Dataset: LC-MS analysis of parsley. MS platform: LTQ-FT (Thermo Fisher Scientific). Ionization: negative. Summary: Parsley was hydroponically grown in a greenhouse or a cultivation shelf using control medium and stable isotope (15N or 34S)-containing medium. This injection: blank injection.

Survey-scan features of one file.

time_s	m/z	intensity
23	614.1755	1.1e3
23	552.7594	9.0e2
45	614.1278	8.9e2
53	690.8998	8.1e2
53	614.1345	7.6e2
60	690.9115	8.7e2
67	614.1627	8.0e2
67	552.7519	7.7e2
70	690.9237	9.5e2
75	552.7334	7.9e2
77	614.1420	1.1e3
77	690.9081	9.1e2
85	690.9222	9.4e2
85	552.7432	8.9e2
85	1105.4663	7.3e2
89	614.1547	1.1e3
97	614.1709	1.1e3
97	552.7550	8.0e2
105	614.1615	1.0e3
105	690.9308	9.6e2
112	690.9441	8.9e2
117	552.7472	8.9e2
130	614.1468	1.0e3
132	614.1517	9.2e2
135	552.7336	8.3e2
148	690.9321	8.5e2
158	552.7647	7.7e2
160	614.1740	1.0e3
160	690.9442	9.2e2
163	614.1843	1.0e3
165	614.1955	7.3e2
168	552.7561	8.3e2
180	614.1618	1.1e3
180	552.7491	7.4e2
183	789.6287	7.1e2
196	690.9190	1.0e3
199	614.1386	1.1e3
199	690.9026	9.9e2
201	690.9283	1.0e3
201	552.7443	8.8e2
